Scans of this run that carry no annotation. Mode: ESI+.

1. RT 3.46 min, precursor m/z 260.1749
strong (>30%): 148.074 159.067 175.067 176.071 188.076
medium (5-30%): 93.055 104.054 134.058 136.081 144.045 146.061 174.057 187.102 200.065

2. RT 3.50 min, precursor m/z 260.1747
strong (>30%): 175.064 188.075
medium (5-30%): 144.076 146.063 147.069 159.073 161.099 162.056 172.074 174.059 176.067 186.089 214.134 258.175

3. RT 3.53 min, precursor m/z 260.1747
strong (>30%): 175.064
medium (5-30%): 129.058 146.061 147.075 158.064 159.071 160.074 162.050 172.080 176.067 187.093 188.070 198.158 258.150

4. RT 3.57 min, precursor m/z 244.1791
strong (>30%): 159.071 172.077
medium (5-30%): 130.067 131.072 158.056 160.081 161.075 173.077 174.085 176.058 184.078 185.085 242.163
weak (<5%): 167.092

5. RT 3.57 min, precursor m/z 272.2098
strong (>30%): 159.070 184.077 270.186 272.207
medium (5-30%): 131.072 160.074 168.083 172.077 173.092 175.066 185.079 186.086
weak (<5%): 140.058 158.064

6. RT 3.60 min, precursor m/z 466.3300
strong (>30%): 158.081 319.245 337.257 412.285
medium (5-30%): 147.116 157.106 171.122 185.128 199.150 209.134 213.164 225.164 309.260 320.249

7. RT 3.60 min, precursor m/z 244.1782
strong (>30%): 159.071 172.075
medium (5-30%): 117.056 131.072 146.057 158.052 160.073 173.078 184.079 185.096 186.075 187.093 210.077 242.159

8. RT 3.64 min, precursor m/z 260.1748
strong (>30%): 147.068 175.065
medium (5-30%): 158.061 159.069 160.074 162.058 172.077 174.061 176.068 186.084 188.077 258.179
weak (<5%): 192.060 199.098

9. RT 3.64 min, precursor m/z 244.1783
strong (>30%): 159.068 172.074
medium (5-30%): 95.082 117.056 146.057 147.065 158.200 160.070 173.082 184.077 185.087 199.093 242.150
weak (<5%): 174.071

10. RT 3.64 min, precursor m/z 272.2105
strong (>30%): 159.071 184.079 185.083 270.187
medium (5-30%): 160.946 172.076 173.010 173.079 186.094 187.098 198.090 200.099 235.086 242.155

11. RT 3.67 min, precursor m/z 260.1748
strong (>30%): 159.069 175.064
medium (5-30%): 144.046 146.056 147.069 158.062 160.066 162.061 172.077 176.063 186.091 188.074
weak (<5%): 168.214 258.152

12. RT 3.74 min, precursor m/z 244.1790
strong (>30%): 159.069
medium (5-30%): 158.065 160.076 168.082 172.077 173.084 184.083 242.155
weak (<5%): 105.031 147.067 161.075 183.070 184.911 186.084

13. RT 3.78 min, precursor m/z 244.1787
strong (>30%): 159.070
medium (5-30%): 158.066 160.072 172.078 173.080 184.077 185.086 186.085 242.155
weak (<5%): 130.061 156.083 175.060 198.083 212.114

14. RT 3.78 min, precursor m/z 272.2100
strong (>30%): 159.069 172.077 184.076 185.080 186.089 270.185
medium (5-30%): 130.067 146.057 158.062 160.071 168.081 173.082 198.096 200.109

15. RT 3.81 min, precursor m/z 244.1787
strong (>30%): 159.070 242.153
medium (5-30%): 130.067 158.056 160.074 172.079 173.090 175.064 181.109 184.078 185.087 198.089 211.076
weak (<5%): 140.042

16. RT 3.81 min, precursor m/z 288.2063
strong (>30%): 159.069 270.187
medium (5-30%): 160.074 172.079 175.065 184.077 185.086 199.099 271.189 286.179
weak (<5%): 186.086 188.071 229.230 272.198

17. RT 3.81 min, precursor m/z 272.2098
strong (>30%): 159.068 172.075 184.075 185.083 270.187
medium (5-30%): 158.060 160.074 168.084 175.065 186.086 188.093 198.087 199.102 248.112

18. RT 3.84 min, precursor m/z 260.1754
strong (>30%): 159.069 175.064
medium (5-30%): 130.068 146.059 147.070 158.062 160.072 162.054 172.075 176.069 186.087 187.090 188.070 189.081

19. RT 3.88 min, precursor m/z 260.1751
strong (>30%): 147.069 159.069 175.065 188.073
medium (5-30%): 130.061 146.060 162.058 172.078 176.069 183.070 184.076 186.086 189.078 198.094

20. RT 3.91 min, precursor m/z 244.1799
strong (>30%): 159.070
medium (5-30%): 160.075 172.077
weak (<5%): 130.066 158.061 173.082 186.088

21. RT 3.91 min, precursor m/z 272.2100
strong (>30%): 159.070 172.076 184.074 185.085 270.185
medium (5-30%): 158.056 160.073 161.078 162.064 169.092 173.077 186.092 187.092 198.091

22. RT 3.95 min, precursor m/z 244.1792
strong (>30%): 159.069
medium (5-30%): 130.067 160.074 172.077 173.085 186.060
weak (<5%): 120.050 146.061 158.069 175.067

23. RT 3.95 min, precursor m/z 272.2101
strong (>30%): 159.069 172.076 184.077 185.085 270.187
medium (5-30%): 145.049 160.072 168.084 173.088 175.062 186.090 187.097
weak (<5%): 130.059 147.064

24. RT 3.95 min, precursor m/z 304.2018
strong (>30%): 286.183
medium (5-30%): 130.067 156.099 159.072 162.056 174.059 175.065 183.078 184.073 185.076 186.049 212.105 219.087 287.183

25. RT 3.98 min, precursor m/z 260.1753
strong (>30%): 159.069 175.064 186.091
medium (5-30%): 146.060 147.069 158.062 160.071 162.055 172.077 176.068 188.072 189.079 258.185
weak (<5%): 214.123

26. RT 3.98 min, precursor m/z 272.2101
strong (>30%): 159.069 172.076 184.076 270.187
medium (5-30%): 130.067 160.069 168.084 169.081 173.079 175.068 185.081 186.088 198.089 199.091

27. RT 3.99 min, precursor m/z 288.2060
strong (>30%): 158.061 159.068 175.063 188.065 198.095 286.182
medium (5-30%): 146.049 156.075 162.055 176.052 184.075 186.065 199.093 216.106

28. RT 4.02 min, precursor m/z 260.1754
strong (>30%): 159.069 175.064 186.091
medium (5-30%): 130.065 146.062 147.069 158.060 160.073 162.056 172.077 173.084 176.069 188.071
weak (<5%): 189.079

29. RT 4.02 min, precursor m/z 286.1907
strong (>30%): 159.067 175.063 176.066 184.073 186.061 198.096
medium (5-30%): 136.967 160.073 174.058 188.079 201.076 210.086 212.105 244.162

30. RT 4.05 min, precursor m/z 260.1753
strong (>30%): 175.064
medium (5-30%): 146.062 147.069 159.067 176.067 186.060 188.073 258.181
weak (<5%): 104.049 133.049 172.077 189.076 202.090

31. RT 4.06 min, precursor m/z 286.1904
strong (>30%): 158.056 159.073 171.070 175.065 183.070
medium (5-30%): 163.063 168.082 184.071 186.064 198.093 200.110 202.085 214.124 284.193

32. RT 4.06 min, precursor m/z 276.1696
strong (>30%): 159.071 175.065 273.202 274.188
medium (5-30%): 130.059 147.067 161.070 174.084 176.072 186.092 188.077 191.054 216.134 218.153

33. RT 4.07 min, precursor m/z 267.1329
strong (>30%): 159.069 184.077
medium (5-30%): 116.045 161.132 168.074 172.078 173.121 183.080 185.090 198.093

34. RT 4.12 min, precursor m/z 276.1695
strong (>30%): 175.066 274.186
medium (5-30%): 97.069 124.039 147.079 159.075 160.079 173.080 176.066 186.091 190.078 202.092 273.207 276.168

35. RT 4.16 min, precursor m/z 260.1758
strong (>30%): 175.065
medium (5-30%): 146.061 147.069 176.069 188.072 189.078
weak (<5%): 130.066 148.071 159.068 174.055 186.060 202.088 258.183

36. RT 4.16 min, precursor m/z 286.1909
strong (>30%): 158.064 159.071 172.076 175.062 183.070 184.075 186.058 188.069 198.095 200.111
medium (5-30%): 146.055 160.078 176.071 199.093

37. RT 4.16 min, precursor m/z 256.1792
strong (>30%): 146.060 159.069 172.076 175.065 184.076 186.059 188.071
medium (5-30%): 145.053 155.097 160.079 174.056 185.086 202.086 203.087

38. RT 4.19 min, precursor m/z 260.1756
strong (>30%): 175.065
medium (5-30%): 146.062 147.070 176.068 188.072 189.078 258.184
weak (<5%): 148.073 159.069 186.056

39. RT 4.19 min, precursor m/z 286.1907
strong (>30%): 147.067 159.071 160.072 162.054 184.077 186.064 188.069 198.092 284.204
medium (5-30%): 172.077 175.061 176.071 183.071 200.070

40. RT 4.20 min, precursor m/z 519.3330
strong (>30%): 260.166
medium (5-30%): 199.065 258.184 261.177 312.164 326.180
weak (<5%): 249.187 262.175 275.155 294.953 407.106 472.089

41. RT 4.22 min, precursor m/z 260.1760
strong (>30%): 175.065 258.186
medium (5-30%): 146.061 147.068 159.067 172.075 176.066 186.055 188.070
weak (<5%): 130.064 133.050 148.072 160.073 189.074

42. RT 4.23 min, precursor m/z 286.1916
strong (>30%): 158.061 159.070 172.080 175.062 184.079 185.080 188.071 198.091 240.145
medium (5-30%): 162.055 174.062 183.074 186.060 284.202

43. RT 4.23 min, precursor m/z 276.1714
strong (>30%): 175.064 274.186
medium (5-30%): 146.062 147.066 159.066 172.075 176.069 188.071 189.080 273.209 276.172
weak (<5%): 174.084 186.083 258.146

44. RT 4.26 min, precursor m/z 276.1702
strong (>30%): 175.064 274.187
medium (5-30%): 146.063 147.065 159.068 160.076 162.053 173.078 174.054 176.075 189.079 202.086 273.204
weak (<5%): 188.085

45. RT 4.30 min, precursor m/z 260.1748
strong (>30%): 175.064 186.057 258.151
medium (5-30%): 146.062 147.071 174.060 176.067 187.065 188.072 189.075 202.086
weak (<5%): 130.064 177.074 200.079

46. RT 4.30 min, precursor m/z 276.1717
strong (>30%): 175.065 274.185
medium (5-30%): 146.062 147.064 159.074 160.069 161.078 173.080 176.066 188.070 273.204
weak (<5%): 174.079 202.093 276.173

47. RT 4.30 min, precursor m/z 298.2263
strong (>30%): 159.069 172.076 296.205
medium (5-30%): 144.045 160.073 162.053 173.083 183.078 196.082 198.093 199.092 210.086 214.133 224.105

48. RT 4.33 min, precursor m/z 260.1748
strong (>30%): 147.069 175.064 186.054
medium (5-30%): 146.061 174.061 176.068 187.055 188.069 189.079 200.073 201.076 258.151
weak (<5%): 130.069 192.069

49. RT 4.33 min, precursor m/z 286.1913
strong (>30%): 159.071 162.056 172.080 175.064 184.076 186.065 198.092 284.201
medium (5-30%): 160.073 173.083 183.071 188.073 212.106 240.138

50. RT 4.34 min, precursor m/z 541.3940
strong (>30%): 270.187 272.202
medium (5-30%): 271.189 273.207
weak (<5%): 159.067 185.080 199.102 260.169 269.173 270.071 387.970 401.219 483.136 536.968

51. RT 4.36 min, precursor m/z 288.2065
strong (>30%): 158.061 159.070 162.057 172.079 175.065 184.077 198.092 286.182
medium (5-30%): 160.071 176.070 183.070 185.087 188.076 270.189

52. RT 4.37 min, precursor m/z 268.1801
strong (>30%): 159.070 184.077 185.084
medium (5-30%): 158.061 168.081 172.076 186.091 198.092
weak (<5%): 130.063 170.062 173.080

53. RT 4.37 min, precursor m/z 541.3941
strong (>30%): 270.187 272.202
medium (5-30%): 271.191 273.204 288.197
weak (<5%): 172.077 185.085 198.096 213.248 251.952 285.184 412.177 437.183 500.935

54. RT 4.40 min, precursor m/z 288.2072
strong (>30%): 159.070 162.055 172.077 175.062 184.077 198.093 286.183
medium (5-30%): 146.059 158.059 160.075 174.059 183.070 185.083 270.190

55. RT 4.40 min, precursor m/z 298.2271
strong (>30%): 159.067 172.076 296.205
medium (5-30%): 105.031 146.072 158.056 160.072 173.078 183.070 184.076 199.099 200.110 214.124 217.025

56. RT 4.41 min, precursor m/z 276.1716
strong (>30%): 274.187
medium (5-30%): 147.070 160.071 161.078 175.063 176.072 188.072 273.204
weak (<5%): 146.070 159.070 172.067 173.079 190.086 202.086

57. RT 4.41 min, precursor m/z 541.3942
strong (>30%): 270.184 272.203
medium (5-30%): 271.186 271.300 273.203 286.179 288.202 303.198 360.140 395.488
weak (<5%): 175.070 185.085 229.838 261.171

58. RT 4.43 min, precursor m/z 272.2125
strong (>30%): 159.070 172.077 184.078 185.084 270.189
medium (5-30%): 160.075 168.081 173.083 175.064 186.090 198.091
weak (<5%): 158.060 188.074 200.110

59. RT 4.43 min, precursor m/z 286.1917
strong (>30%): 159.069 162.057 175.064 184.077 198.093
medium (5-30%): 130.066 158.061 172.077 183.067 185.085 186.084 188.070 199.095 284.202

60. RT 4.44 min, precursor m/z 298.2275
strong (>30%): 159.068 172.077 296.208
medium (5-30%): 93.067 160.070 163.152 165.104 173.083 179.081 184.077 186.095 198.091 199.097 201.103

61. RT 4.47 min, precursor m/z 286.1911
strong (>30%): 159.070 162.055 172.078 175.064 184.079 185.085 186.084 198.093 284.199
medium (5-30%): 158.062 173.083 183.067 188.072 202.089

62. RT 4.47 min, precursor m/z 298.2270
strong (>30%): 159.070 172.077
medium (5-30%): 68.965 145.053 160.074 173.082 183.070 186.089 190.034 198.093 199.093 210.092 211.095 296.205

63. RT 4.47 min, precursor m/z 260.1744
strong (>30%): 175.064
medium (5-30%): 118.072 146.055 147.068 176.066 186.059 187.062 188.066 258.153
weak (<5%): 144.084 158.056 174.065 202.081

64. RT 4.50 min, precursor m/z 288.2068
strong (>30%): 159.070 172.080 175.063 286.185
medium (5-30%): 158.064 160.073 162.055 173.078 176.067 186.086 188.071 189.077 198.087 201.076

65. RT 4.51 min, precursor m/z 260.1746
strong (>30%): 146.062 175.061 258.154
medium (5-30%): 130.059 147.068 148.066 173.077 176.072 185.085 186.060 187.058 188.070 189.086 200.081

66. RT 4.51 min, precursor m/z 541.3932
strong (>30%): 270.187 272.202
medium (5-30%): 271.190 273.205

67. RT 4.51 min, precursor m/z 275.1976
strong (>30%): 272.204 273.207
medium (5-30%): 159.070 160.073 172.076 173.082
weak (<5%): 161.075 175.064

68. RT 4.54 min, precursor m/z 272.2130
strong (>30%): 159.070 172.078
medium (5-30%): 160.073 168.081 173.082 184.078 185.083 186.091 270.188
weak (<5%): 130.068 158.063

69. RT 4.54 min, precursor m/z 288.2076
strong (>30%): 159.070 162.056 175.065 186.084 286.183
medium (5-30%): 147.067 158.060 160.073 172.075 173.086 174.055 176.071 188.073 200.105

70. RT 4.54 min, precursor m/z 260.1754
strong (>30%): 175.064
medium (5-30%): 84.049 130.059 133.049 146.059 147.071 159.075 176.069 177.083 188.075 200.074 202.083 231.125 258.167

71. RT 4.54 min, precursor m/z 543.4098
strong (>30%): 272.202
medium (5-30%): 270.188 271.191 273.204 288.198
weak (<5%): 184.076 274.205 284.206 298.170 353.914 373.150 444.880 448.801 473.088

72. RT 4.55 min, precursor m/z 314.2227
strong (>30%): 159.066 172.080 314.218
medium (5-30%): 130.067 148.066 155.081 158.067 175.059 176.075 184.080 196.077 198.092 205.036 216.091

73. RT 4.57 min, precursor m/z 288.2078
strong (>30%): 159.069 162.056 175.065 186.087
medium (5-30%): 147.068 158.062 160.072 172.076 173.082 176.072 188.072 200.107 271.193 286.187

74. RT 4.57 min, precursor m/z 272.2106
strong (>30%): 159.070 172.077 184.078 185.084 270.187
medium (5-30%): 120.040 146.063 158.059 160.075 168.081 173.082 175.066 183.070 186.060

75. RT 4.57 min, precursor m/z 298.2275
strong (>30%): 159.070 172.076 296.202
medium (5-30%): 158.059 160.075 173.081 184.076 185.081 186.093 198.094 199.099
weak (<5%): 145.053 211.092 224.109

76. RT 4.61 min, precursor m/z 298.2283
strong (>30%): 159.069 172.077
medium (5-30%): 160.073 173.083 184.076 186.091 198.097 296.206
weak (<5%): 130.069 158.060 183.071 200.106 210.095 226.126

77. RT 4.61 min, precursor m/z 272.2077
strong (>30%): 159.070 160.075 172.078 184.078 185.086 186.060 270.186
medium (5-30%): 121.013 143.060 173.090 175.066 187.065 188.075 198.091

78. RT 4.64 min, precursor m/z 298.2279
strong (>30%): 159.069 172.077 296.204
medium (5-30%): 160.077 173.083 177.047 184.076 185.086 186.093 197.082 198.090 210.093 211.098
weak (<5%): 130.065

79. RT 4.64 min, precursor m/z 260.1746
strong (>30%): 146.058 175.063
medium (5-30%): 77.038 104.047 147.067 173.958 174.055 176.065 177.079 186.059 188.068 189.072 200.103 258.158

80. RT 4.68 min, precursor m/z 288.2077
strong (>30%): 175.065 186.055 188.072 286.188
medium (5-30%): 146.064 147.070 159.068 160.072 174.056 176.070 177.073 187.061 189.080 202.090

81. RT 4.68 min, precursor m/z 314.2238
strong (>30%): 159.069 172.075 175.067 184.078 188.074 296.204
medium (5-30%): 146.059 158.062 160.075 162.055 198.088 214.087 240.145 312.232

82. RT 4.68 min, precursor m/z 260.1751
strong (>30%): 146.061 175.065
medium (5-30%): 91.055 147.063 157.088 160.033 172.959 176.069 186.057 187.058 188.074 189.077 201.085 258.154

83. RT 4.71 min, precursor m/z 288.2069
strong (>30%): 175.065 186.058 188.072 286.187
medium (5-30%): 146.060 147.070 159.065 172.080 174.057 176.069 187.059 202.089
weak (<5%): 130.063 189.077

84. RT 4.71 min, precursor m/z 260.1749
strong (>30%): 147.066 175.062
medium (5-30%): 130.067 146.064 176.065 186.057 188.071 189.073 201.076 258.151

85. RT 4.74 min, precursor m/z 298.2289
strong (>30%): 159.070 172.078
medium (5-30%): 160.074 173.084 184.077 186.093 198.092 296.201
weak (<5%): 130.065 145.053 185.086 199.098 200.106 210.096

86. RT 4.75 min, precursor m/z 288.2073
strong (>30%): 175.064 186.056 188.072 286.188
medium (5-30%): 146.062 147.069 159.065 174.058 176.067 187.060 189.076
weak (<5%): 172.078 201.079 202.084

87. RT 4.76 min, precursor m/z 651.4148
strong (>30%): 153.131 171.140
medium (5-30%): 83.051 107.086 115.058 129.058 135.114 154.130 155.073 172.164 177.057 189.144 239.094 480.296

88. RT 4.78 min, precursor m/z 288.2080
strong (>30%): 175.065 186.056 188.072 286.185
medium (5-30%): 146.062 147.069 159.068 176.068 189.077 202.087
weak (<5%): 133.055 174.057 187.062 200.072

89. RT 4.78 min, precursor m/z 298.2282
strong (>30%): 159.070 172.078 210.092 296.203
medium (5-30%): 146.062 160.071 173.081 184.076 185.082 196.076 198.090 211.100 212.107 224.108

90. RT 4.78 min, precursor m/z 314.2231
strong (>30%): 159.069 162.056 172.077 175.065
medium (5-30%): 130.067 158.059 160.077 173.081 174.056 185.081 186.091 188.072 198.093 312.236

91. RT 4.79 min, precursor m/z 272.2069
strong (>30%): 145.049 159.070 172.951 173.085 175.068 186.057 188.078 197.970 270.181
medium (5-30%): 160.074 172.084 184.077 185.089 226.939

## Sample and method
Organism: Pseudomonas aeruginosa
Mass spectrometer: microTOF LC
Preparation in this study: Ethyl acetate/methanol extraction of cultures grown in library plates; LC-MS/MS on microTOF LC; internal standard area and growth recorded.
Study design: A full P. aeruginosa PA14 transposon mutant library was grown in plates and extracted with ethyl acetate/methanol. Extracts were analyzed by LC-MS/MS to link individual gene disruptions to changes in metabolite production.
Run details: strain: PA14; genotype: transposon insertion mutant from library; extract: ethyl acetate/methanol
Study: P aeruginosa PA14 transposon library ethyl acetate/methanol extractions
